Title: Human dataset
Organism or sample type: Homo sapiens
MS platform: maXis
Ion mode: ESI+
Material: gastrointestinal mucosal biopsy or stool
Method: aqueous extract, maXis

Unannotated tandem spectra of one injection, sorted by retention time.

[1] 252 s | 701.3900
110.070 <20>  111.091 <11>  129.101 <14>  155.078 <18>  167.081 <14>  175.117 <9>  183.112 <11>  201.122 <10>  217.105 <10>  235.114 <21>  261.143 <11>  283.139 <10>  315.124 <10>  425.734 <10>  602.362 <10>  644.002 <10>  681.381 <10>  701.390 <100>

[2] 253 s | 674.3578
110.071 <18>  129.102 <15>  141.102 <31>  155.079 <12>  159.112 <47>  160.115 <13>  167.085 <10>  169.097 <30>  175.119 <22>  187.108 <24>  201.120 <18>  238.144 <10>  506.275 <13>  514.784 <100>  515.287 <64>  515.784 <17>  638.310 <45>  639.320 <14>

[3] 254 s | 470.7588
103.052 <21>  120.081 <100>  121.082 <21>  129.102 <11>  147.109 <11>  171.112 <12>  181.096 <30>  185.088 <11>  187.108 <17>  199.110 <12>  207.112 <25>  233.166 <18>  248.159 <21>  274.189 <13>  349.203 <14>  359.190 <16>  446.259 <16>  447.267 <17>

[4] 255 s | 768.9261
98.061 <25>  120.080 <20>  133.083 <19>  200.140 <44>  211.143 <38>  213.089 <23>  228.134 <40>  240.139 <25>  244.090 <22>  293.153 <19>  325.183 <28>  367.234 <20>  453.242 <27>  453.746 <25>  501.768 <23>  550.293 <100>  550.797 <50>  551.292 <25>

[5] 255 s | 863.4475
173.092 <13>  173.127 <100>  183.149 <33>  199.110 <16>  200.140 <12>  201.123 <41>  211.142 <10>  243.109 <15>  252.133 <10>  258.110 <9>  272.159 <29>  325.185 <19>  345.215 <11>  373.206 <21>  413.207 <11>  453.246 <20>  552.305 <21>  770.397 <10>

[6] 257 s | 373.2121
89.062 <32>  102.064 <24>  103.051 <29>  120.079 <49>  121.078 <23>  129.098 <23>  133.085 <100>  158.063 <24>  188.027 <23>  196.003 <26>  200.132 <25>  218.088 <27>  265.945 <24>  275.195 <26>  285.944 <31>  356.019 <27>  358.153 <32>

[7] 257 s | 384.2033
97.989 <19>  120.082 <25>  133.086 <25>  136.061 <41>  168.862 <20>  189.045 <17>  209.071 <18>  227.069 <19>  245.073 <22>  249.114 <17>  261.135 <19>  263.073 <19>  295.197 <17>  302.148 <28>  313.159 <23>  313.202 <20>  321.098 <19>  384.205 <100>

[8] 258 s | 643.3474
102.059 <21>  110.076 <14>  114.060 <12>  129.107 <62>  140.080 <10>  171.085 <15>  181.067 <10>  213.097 <15>  217.091 <11>  219.088 <18>  227.074 <15>  230.160 <22>  242.193 <17>  243.110 <10>  245.087 <33>  263.150 <100>  343.244 <12>  358.141 <12>

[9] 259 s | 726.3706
110.076 <42>  120.086 <16>  129.108 <100>  159.115 <15>  171.121 <14>  198.131 <18>  209.098 <16>  213.094 <19>  217.145 <16>  226.128 <29>  227.114 <16>  240.145 <34>  244.139 <18>  247.089 <16>  294.193 <19>  544.227 <23>  585.273 <15>  604.346 <17>

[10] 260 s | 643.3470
102.058 <23>  104.059 <32>  110.076 <16>  114.061 <14>  129.108 <52>  136.079 <13>  166.066 <13>  169.105 <17>  171.083 <13>  203.112 <17>  219.091 <29>  230.162 <15>  243.106 <17>  245.088 <33>  263.150 <100>  264.153 <22>  358.137 <21>  602.047 <18>

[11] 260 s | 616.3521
113.079 <19>  129.108 <14>  169.140 <32>  173.135 <100>  175.127 <17>  189.094 <13>  197.136 <21>  201.131 <22>  202.138 <15>  226.132 <14>  244.103 <21>  262.115 <15>  270.157 <25>  288.165 <16>  357.196 <16>  383.245 <13>  491.263 <36>  590.332 <18>

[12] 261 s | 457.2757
104.061 <25>  110.075 <67>  129.109 <39>  143.087 <100>  147.118 <26>  155.087 <38>  171.120 <27>  173.134 <41>  191.091 <60>  201.129 <45>  213.096 <51>  223.164 <26>  235.123 <27>  251.160 <45>  263.118 <31>  283.188 <31>  361.237 <31>  366.188 <42>

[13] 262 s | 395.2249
102.066 <30>  110.066 <19>  130.101 <18>  131.066 <17>  133.086 <82>  144.074 <20>  159.089 <23>  165.066 <19>  177.109 <100>  188.106 <31>  227.178 <18>  255.175 <19>  259.108 <17>  293.180 <17>  304.138 <17>  331.213 <27>  339.222 <18>  393.215 <27>

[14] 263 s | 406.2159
102.055 <14>  110.072 <13>  120.078 <13>  133.085 <17>  133.104 <27>  202.165 <13>  225.838 <12>  231.108 <13>  233.072 <19>  234.124 <14>  252.094 <14>  270.176 <22>  279.050 <16>  311.167 <13>  324.849 <14>  382.190 <15>  403.710 <46>  406.214 <100>

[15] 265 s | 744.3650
110.069 <16>  129.102 <47>  145.064 <32>  186.123 <25>  244.092 <13>  247.111 <29>  260.087 <57>  261.092 <14>  283.175 <100>  284.177 <22>  286.106 <13>  331.124 <29>  356.152 <17>  402.157 <62>  403.163 <13>  515.243 <23>  529.277 <65>  530.284 <25>

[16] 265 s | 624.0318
393.969 <2>  455.986 <2>  475.992 <3>  477.988 <5>  540.005 <11>  558.015 <4>  622.029 <100>  624.032 <2>

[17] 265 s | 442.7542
104.053 <14>  127.085 <13>  129.102 <42>  130.086 <19>  141.100 <16>  143.081 <39>  155.081 <20>  168.113 <14>  183.113 <21>  185.091 <24>  191.084 <17>  201.122 <100>  213.086 <50>  226.154 <30>  229.117 <21>  283.176 <13>  343.163 <15>  382.246 <17>

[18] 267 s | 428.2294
110.071 <3>  130.062 <3>  133.084 <7>  145.017 <5>  159.091 <4>  177.112 <11>  177.137 <3>  220.096 <5>  233.067 <4>  237.058 <4>  259.111 <3>  265.177 <3>  277.092 <4>  375.200 <3>  391.193 <3>  403.211 <5>  425.219 <5>  428.229 <100>

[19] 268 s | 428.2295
110.097 <7>  120.079 <10>  129.103 <10>  133.085 <22>  136.059 <12>  145.021 <8>  177.109 <14>  209.144 <9>  233.085 <10>  261.127 <9>  265.129 <8>  277.092 <10>  295.161 <7>  388.222 <8>  425.220 <16>  425.720 <18>  426.223 <12>  428.229 <100>

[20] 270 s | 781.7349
130.050 <37>  143.080 <61>  147.075 <65>  169.098 <35>  173.090 <40>  214.117 <100>  226.117 <38>  240.132 <49>  257.160 <34>  285.156 <59>  311.169 <40>  356.191 <87>  382.206 <39>  427.230 <52>  453.243 <34>  498.265 <69>  569.301 <62>  570.295 <30>

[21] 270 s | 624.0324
393.970 <3>  455.986 <2>  475.991 <3>  477.987 <5>  540.005 <11>  558.016 <4>  622.029 <100>  624.032 <2>

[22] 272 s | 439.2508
102.068 <18>  124.081 <13>  133.086 <85>  142.122 <13>  144.077 <30>  155.097 <11>  166.088 <12>  177.111 <54>  185.167 <21>  187.143 <100>  188.143 <14>  199.178 <14>  204.133 <29>  213.159 <14>  215.143 <13>  221.135 <26>  287.148 <16>  375.197 <11>

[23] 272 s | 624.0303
393.968 <3>  413.974 <2>  455.985 <2>  475.991 <2>  477.988 <4>  540.005 <11>  558.015 <4>  622.029 <100>  624.034 <3>

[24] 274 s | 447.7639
89.058 <28>  110.070 <29>  120.080 <100>  129.098 <25>  133.085 <85>  144.080 <35>  166.086 <31>  171.116 <29>  173.126 <27>  177.113 <31>  192.075 <24>  209.100 <40>  313.205 <26>  321.120 <39>  325.179 <26>  333.150 <22>  425.726 <25>  441.333 <22>

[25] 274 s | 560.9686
110.071 <19>  129.102 <13>  146.059 <20>  159.092 <12>  164.117 <7>  166.060 <20>  188.070 <100>  189.074 <13>  205.097 <23>  209.139 <14>  220.107 <15>  227.103 <8>  237.134 <46>  238.135 <8>  251.147 <10>  350.218 <19>  356.145 <9>  451.264 <14>

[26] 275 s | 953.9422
260.087 <22>  283.176 <59>  315.125 <24>  331.124 <34>  357.138 <21>  374.163 <17>  384.150 <18>  402.159 <100>  497.232 <20>  515.245 <67>  516.246 <25>  614.314 <27>  665.259 <27>  729.337 <17>  842.387 <24>  860.374 <22>  947.432 <62>  948.435 <43>

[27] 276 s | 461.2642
104.052 <9>  120.081 <15>  124.080 <12>  129.102 <16>  131.068 <12>  133.085 <100>  134.088 <10>  144.076 <30>  146.093 <12>  155.078 <13>  177.111 <79>  199.097 <8>  201.129 <7>  243.120 <8>  375.200 <8>  393.206 <8>  414.215 <9>  435.217 <8>

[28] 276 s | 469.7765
133.085 <100>  144.076 <68>  146.094 <16>  166.090 <40>  177.111 <94>  188.103 <19>  189.044 <14>  196.085 <15>  218.104 <17>  221.137 <32>  233.065 <17>  240.113 <15>  243.121 <18>  262.121 <33>  277.096 <32>  305.153 <14>  435.221 <16>  447.736 <18>

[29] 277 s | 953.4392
129.102 <65>  234.106 <28>  243.098 <27>  258.109 <27>  260.085 <52>  283.171 <41>  331.125 <31>  332.106 <27>  384.151 <41>  402.160 <100>  487.241 <27>  515.244 <30>  614.316 <33>  665.256 <28>  729.334 <42>  860.366 <29>  947.431 <49>  948.435 <25>

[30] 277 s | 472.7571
120.079 <5>  133.084 <17>  140.080 <4>  144.076 <15>  166.088 <5>  177.110 <25>  183.148 <4>  196.083 <5>  201.121 <4>  216.101 <5>  221.136 <14>  226.115 <4>  285.143 <6>  304.111 <4>  317.762 <4>  469.744 <9>  470.247 <9>  472.757 <100>
